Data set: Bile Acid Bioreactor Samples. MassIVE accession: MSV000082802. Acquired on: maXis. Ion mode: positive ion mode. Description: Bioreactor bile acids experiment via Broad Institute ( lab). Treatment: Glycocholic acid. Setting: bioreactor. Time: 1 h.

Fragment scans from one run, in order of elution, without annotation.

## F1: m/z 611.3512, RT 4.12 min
strong (>30%): 245.113
medium (5-30%): 197.129 229.155 246.117 296.195 344.182 455.263 583.319
weak (<5%): 86.097 148.059 169.132 183.151 201.126 212.110 247.118 342.181 356.140 389.223 395.266 427.277 492.318 584.322

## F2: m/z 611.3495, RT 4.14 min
strong (>30%): 245.113
medium (5-30%): 86.093 116.070 197.125 201.129 226.118 227.100 229.157 246.115 296.199 302.158 342.181 355.168 395.269 455.262 486.283 493.319 583.324 584.336
weak (<5%): 169.134 344.182 373.178

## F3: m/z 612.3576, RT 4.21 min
strong (>30%): 199.145 227.102 344.182
medium (5-30%): 171.149 197.128 199.109 200.150 229.120 245.115 247.133 287.149 298.209 326.171 342.181 343.180 345.185 346.188 455.268 472.297 583.322 584.325 585.342

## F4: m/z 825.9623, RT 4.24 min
strong (>30%): 344.181 725.421
medium (5-30%): 227.101 230.115 244.128 331.168 345.177 346.183 430.237 472.248 499.302 583.329 584.329 608.338 626.355 707.413 708.407 726.421 727.417 791.333
weak (<5%): 235.105 342.228

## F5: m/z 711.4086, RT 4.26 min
strong (>30%): 344.181
medium (5-30%): 199.110 227.101 242.149 345.183 397.241 496.313 497.317 583.327
weak (<5%): 228.105 229.122 229.155 230.118 247.126 296.191 298.179 327.178 331.167 355.160 428.208 454.226 472.247

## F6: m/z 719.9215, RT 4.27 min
strong (>30%): 344.182 496.310
medium (5-30%): 215.139 227.103 230.112 244.126 245.111 247.127 292.134 298.176 299.178 345.187 346.191 355.164 397.255 409.209 454.221 472.225 497.316 508.280 583.335 584.324

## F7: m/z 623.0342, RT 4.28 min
strong (>30%): 477.988 540.005 558.014 623.031
medium (5-30%): 289.943 290.926 331.955 351.961 353.956 393.971 413.977 415.974 455.987 457.984 475.993 478.994 541.012
weak (<5%): 245.940 269.938 395.969

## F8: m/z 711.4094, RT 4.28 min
strong (>30%): 344.181
medium (5-30%): 199.107 227.103 229.121 230.115 242.155 245.109 298.174 326.177 342.180 345.183 346.184 397.248 468.319 472.245 478.306 496.312 497.318 498.328 583.320 584.323
weak (<5%): 398.248

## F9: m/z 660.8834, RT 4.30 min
strong (>30%): 344.182
medium (5-30%): 197.129 199.108 227.102 229.156 230.114 245.115 296.197 345.186 395.265 472.241 583.324 584.323
weak (<5%): 169.135 228.106 229.118 242.151 247.127 297.200 326.169 342.187 367.271

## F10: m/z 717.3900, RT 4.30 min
strong (>30%): 245.112 508.275
medium (5-30%): 169.133 246.118 381.214 409.209 455.261 509.279 583.322 584.326 607.343 608.352 682.385
weak (<5%): 209.089 310.138 344.193 373.171 480.283 481.275 490.294 510.283 555.331

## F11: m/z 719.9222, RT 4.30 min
strong (>30%): 245.113 508.277
medium (5-30%): 169.134 246.118 381.214 409.209 480.280 509.281 583.322 584.326 607.344 608.345
weak (<5%): 310.141 344.183 382.209 410.218 440.254 455.254 456.259 585.329 609.352 682.406

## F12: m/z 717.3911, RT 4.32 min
strong (>30%): 245.114 508.277 583.322
medium (5-30%): 246.118 310.142 409.208 410.210 509.281 584.323 607.346 608.349 682.392
weak (<5%): 169.133 247.116 268.204 292.128 342.177 373.178 381.213 395.268 455.263 480.284

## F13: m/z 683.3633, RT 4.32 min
strong (>30%): 230.114
medium (5-30%): 86.097 133.033 162.043 173.093 213.088 217.147 229.150 230.159 231.108 244.158 245.116 263.138 296.197 317.156 355.189 360.189 391.233 426.274 552.279 622.034 654.355

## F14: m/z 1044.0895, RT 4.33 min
strong (>30%): 245.113
medium (5-30%): 246.117 583.328 827.423 828.442 829.443 926.492
weak (<5%): 175.117 244.133 342.178 344.172 360.190 374.178 486.270 535.322 555.322 922.028 946.668

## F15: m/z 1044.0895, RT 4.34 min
strong (>30%): 245.113 827.427
medium (5-30%): 246.117 373.174 828.433 926.495
weak (<5%): 342.179 486.253 535.321 583.331 584.323 764.417 829.438

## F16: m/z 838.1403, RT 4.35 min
strong (>30%): 245.112
medium (5-30%): 187.115 230.107 242.140 298.171 342.185 373.179 453.240 455.259 556.331 583.324 584.357 644.013 653.363 654.278 654.366 682.390 683.377 826.903 827.413
weak (<5%): 698.426

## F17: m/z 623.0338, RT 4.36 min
strong (>30%): 477.990 540.006 623.032
medium (5-30%): 289.943 331.953 351.960 393.970 413.979 415.974 455.988 457.981 475.994 541.009 558.018
weak (<5%): 269.934 291.936 329.959 333.952 353.953 395.970 478.988 559.015

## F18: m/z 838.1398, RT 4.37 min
strong (>30%): 245.112
medium (5-30%): 246.116 583.322 653.371 654.358 827.442
weak (<5%): 101.070 185.163 283.143 373.175 381.220 426.241 427.284 453.242 455.266 510.250 519.280 584.325 638.367 682.393 828.438 834.378

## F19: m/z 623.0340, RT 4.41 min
strong (>30%): 477.989 540.005 623.031
medium (5-30%): 289.945 331.953 351.958 393.968 413.977 415.971 455.986 457.982 475.994 478.987 541.008 558.014
weak (<5%): 125.993 287.947 291.934 352.948 353.955 391.975 559.021

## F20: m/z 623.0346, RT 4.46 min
strong (>30%): 477.989 540.006 558.014 623.031
medium (5-30%): 331.953 351.958 353.953 393.970 413.976 415.971 455.988 457.983 475.994 478.987 541.008
weak (<5%): 287.948 289.947 291.939 311.948 395.966 411.986

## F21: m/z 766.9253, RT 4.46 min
strong (>30%): 344.183 409.209 508.279 509.284 583.325 607.346
medium (5-30%): 199.109 227.101 228.108 296.193 310.139 342.183 345.184 346.193 381.218 455.271 472.238 480.285 579.352 584.327 608.352 609.342

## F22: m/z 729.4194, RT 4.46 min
strong (>30%): 200.140 228.136 344.185 583.334
medium (5-30%): 88.040 183.107 227.104 228.106 230.112 244.136 245.112 325.184 326.169 342.176 345.179 455.237 472.237 472.294 555.342 584.332 585.332 644.009

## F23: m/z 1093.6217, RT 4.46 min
strong (>30%): 344.182 926.495
medium (5-30%): 148.064 345.177 384.901 437.197 454.230 470.059 472.230 474.238 583.324 638.349 687.208 866.474 881.995 927.500 928.511 991.012 1059.393 1090.553 1091.237 1093.638

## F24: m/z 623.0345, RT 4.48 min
strong (>30%): 477.990 540.006 558.017 623.032
medium (5-30%): 331.955 351.960 353.956 393.970 413.975 415.974 455.986 457.982 475.995 541.012
weak (<5%): 269.940 287.950 289.945 290.929 291.941 373.962 395.969 478.987

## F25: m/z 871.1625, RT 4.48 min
strong (>30%): 344.180
medium (5-30%): 227.100 230.123 244.126 345.185 426.232 455.268 468.320 583.333 584.331 635.342 653.354 654.365 834.501 869.374
weak (<5%): 86.096 229.149 246.092 346.193 472.245 618.332 638.364

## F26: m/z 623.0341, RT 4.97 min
strong (>30%): 477.988 540.005 623.033
medium (5-30%): 290.928 331.953 351.960 393.969 413.974 415.969 455.987 475.996 541.006 558.016 559.022
weak (<5%): 289.943 329.957 457.982

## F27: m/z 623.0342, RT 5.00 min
strong (>30%): 477.989 540.006 558.015 623.031
medium (5-30%): 269.937 289.944 331.954 351.961 353.956 373.965 393.972 413.977 415.973 455.989 457.986 475.994 478.983 541.012
weak (<5%): 125.992 290.931 476.995 559.019

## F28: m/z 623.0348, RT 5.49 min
strong (>30%): 477.990 540.006 623.031
medium (5-30%): 289.944 331.952 351.960 393.973 413.977 415.973 455.988 457.984 475.992 541.010 558.016
weak (<5%): 269.940 290.926 291.938 329.959 333.947 353.953 478.988 559.015

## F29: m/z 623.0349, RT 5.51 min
strong (>30%): 477.991 540.005 623.033
medium (5-30%): 287.949 289.941 331.955 351.962 393.971 413.977 415.973 455.988 457.981 475.993 541.008 558.017
weak (<5%): 333.946 349.963 353.955 373.963 395.966 478.985 559.017

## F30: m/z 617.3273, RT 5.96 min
strong (>30%): 88.982 125.991 216.131 349.976 393.968 395.966 475.994 477.981

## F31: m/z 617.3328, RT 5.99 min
strong (>30%): 240.176 269.938 415.972 475.996 477.989 540.013 558.023
medium (5-30%): 157.099

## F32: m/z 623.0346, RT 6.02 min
strong (>30%): 477.990 540.008 623.033
medium (5-30%): 269.937 289.946 331.953 351.958 353.957 393.972 413.982 415.972 455.991 475.994 541.014 558.017
weak (<5%): 290.930 333.951 352.941 457.987

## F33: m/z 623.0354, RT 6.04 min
strong (>30%): 477.990 540.006 623.032
medium (5-30%): 289.942 331.952 351.959 353.956 393.970 413.976 415.973 455.986 457.980 475.995 478.978 541.005 558.014 559.020
weak (<5%): 269.936 287.946 311.945 333.948 494.006

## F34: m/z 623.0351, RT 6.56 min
strong (>30%): 477.988 540.006 558.019 623.032
medium (5-30%): 289.944 331.954 351.961 373.966 393.972 413.973 415.971 455.987 457.979 475.996 541.012
weak (<5%): 269.939 287.949 291.936 329.957 395.964 478.988 559.014

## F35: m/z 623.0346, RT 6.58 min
strong (>30%): 477.989 540.005 558.016 623.033
medium (5-30%): 289.944 331.952 351.961 353.958 393.972 395.970 413.977 415.974 455.990 457.983 475.990 478.987 541.011
weak (<5%): 269.940 290.924 311.950 352.944

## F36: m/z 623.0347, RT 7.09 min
strong (>30%): 477.990 540.007 558.015 623.030
medium (5-30%): 289.942 290.928 331.954 351.963 353.954 393.968 413.975 415.973 455.987 457.983 475.992 541.007
weak (<5%): 269.938 309.951 329.954 333.954 478.995 559.014

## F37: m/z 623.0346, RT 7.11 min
strong (>30%): 477.989 540.006 558.017 623.031
medium (5-30%): 269.937 289.943 331.952 351.961 353.954 393.971 413.977 415.972 455.987 457.981 475.994 478.993 541.009
weak (<5%): 287.947 291.940 329.960 395.970 559.020

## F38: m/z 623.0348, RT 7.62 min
strong (>30%): 477.988 540.007 558.015 623.032
medium (5-30%): 289.945 329.957 331.956 333.946 351.958 353.959 393.972 413.977 415.970 416.961 455.986 457.983 475.993 541.008
weak (<5%): 204.975 395.970 478.993 559.022

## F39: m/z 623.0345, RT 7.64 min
strong (>30%): 477.989 540.005 623.034
medium (5-30%): 289.945 331.954 351.957 393.971 413.976 415.974 455.990 475.996 478.990 541.010 558.015
weak (<5%): 247.932 311.947 353.954 416.955 457.980 559.021

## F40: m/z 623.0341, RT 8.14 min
strong (>30%): 477.989 540.006 623.031
medium (5-30%): 287.949 331.951 373.960 393.972 413.979 415.974 455.985 457.986 475.995 541.009 558.014
weak (<5%): 125.991 204.972 245.935 329.958 351.963 353.950 478.975 559.021

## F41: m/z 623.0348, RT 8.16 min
strong (>30%): 477.989 540.006 558.018 623.031
medium (5-30%): 289.947 331.954 351.958 393.968 413.976 415.971 455.987 475.995 478.989 541.009
weak (<5%): 274.933 329.957 353.952 391.978 395.975 416.967 457.981 559.024

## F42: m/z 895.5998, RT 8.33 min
strong (>30%): 895.591
weak (<5%): 207.000

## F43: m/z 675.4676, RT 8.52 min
strong (>30%): 675.465
weak (<5%): 285.266

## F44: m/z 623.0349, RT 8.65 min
strong (>30%): 477.991 540.006 558.017 623.032
medium (5-30%): 283.262 331.952 351.959 353.957 393.972 395.965 413.978 415.975 455.986 457.981 475.996 541.007
weak (<5%): 125.993 204.971 287.941 373.970 411.981 416.969

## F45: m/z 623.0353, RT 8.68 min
strong (>30%): 477.988 540.006 623.031
medium (5-30%): 289.941 309.947 329.957 331.954 351.958 393.969 395.979 413.975 415.969 455.988 457.983 475.992 478.990 541.005 558.016 559.022
weak (<5%): 353.953 373.965 416.971

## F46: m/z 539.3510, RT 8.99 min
strong (>30%): 311.294 539.348
medium (5-30%): 133.088 282.279 312.296
weak (<5%): 175.096 177.112 184.894 200.951 206.200 299.325 355.065 415.229 417.229 520.232

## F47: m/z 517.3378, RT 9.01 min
strong (>30%): 311.296 517.336
medium (5-30%): 312.298 381.295
weak (<5%): 127.147 133.088 313.310 382.290 437.232 483.376

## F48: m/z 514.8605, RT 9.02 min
strong (>30%): 311.296
medium (5-30%): 111.122 177.119 249.264 264.933 267.263 312.295 421.244 495.400

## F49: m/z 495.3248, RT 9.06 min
strong (>30%): 495.319
medium (5-30%): 311.294
weak (<5%): 81.066 95.087 138.908 185.895 239.148 243.037 253.871 312.290 313.296

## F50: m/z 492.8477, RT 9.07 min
strong (>30%): 311.293
medium (5-30%): 95.083 109.098 176.072 177.114 182.955 184.888 267.270 301.953 333.201

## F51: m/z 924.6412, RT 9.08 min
strong (>30%): 924.632
medium (5-30%): 156.075 320.867 922.021 922.996
weak (<5%): 587.622

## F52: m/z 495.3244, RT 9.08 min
strong (>30%): 495.321
medium (5-30%): 223.936 311.295
weak (<5%): 162.052 166.088 210.096 307.871 317.208 371.151

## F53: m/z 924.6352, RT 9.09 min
strong (>30%): 924.631
weak (<5%): 256.959 312.300 591.735 922.010 923.008

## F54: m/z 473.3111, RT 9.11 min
strong (>30%): 311.295 473.309
medium (5-30%): 312.298 313.302
weak (<5%): 133.088 284.822 324.326

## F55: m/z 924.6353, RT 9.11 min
strong (>30%): 924.630
weak (<5%): 177.118 311.295 921.995

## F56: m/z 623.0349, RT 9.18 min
strong (>30%): 477.990 540.007 623.034
medium (5-30%): 289.948 291.937 309.952 331.955 351.958 353.960 354.941 393.971 413.977 415.975 455.989 475.988 478.985 541.004 558.018 559.017
weak (<5%): 395.966 457.981

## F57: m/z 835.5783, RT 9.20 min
strong (>30%): 835.574
weak (<5%): 311.295

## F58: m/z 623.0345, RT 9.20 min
strong (>30%): 477.991 540.006 558.012 623.032
medium (5-30%): 269.940 289.946 331.953 351.964 352.946 353.958 393.969 395.966 411.987 413.976 415.973 455.984 457.980 475.992 478.997 541.004
weak (<5%): 125.990 290.924

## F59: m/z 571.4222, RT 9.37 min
strong (>30%): 571.420
weak (<5%): 184.891

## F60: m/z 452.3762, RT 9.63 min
strong (>30%): 413.264
medium (5-30%): 228.120 301.137 414.268
weak (<5%): 137.096 150.093 155.103 168.106 182.119 189.013 210.115

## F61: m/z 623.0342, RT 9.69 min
strong (>30%): 477.991 540.005 623.033
medium (5-30%): 331.955 351.960 393.972 413.979 415.969 455.988 457.984 475.995 541.012 558.016
weak (<5%): 353.956 371.972 478.991

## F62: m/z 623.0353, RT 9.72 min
strong (>30%): 477.988 540.006 558.019 623.032
medium (5-30%): 289.943 290.928 331.958 333.950 351.958 353.957 393.971 395.967 413.979 415.971 455.988 475.992 478.990 541.008
weak (<5%): 269.937 329.959 457.982 559.030

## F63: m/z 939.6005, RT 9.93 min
strong (>30%): 939.604
medium (5-30%): 472.238 695.399
weak (<5%): 526.813
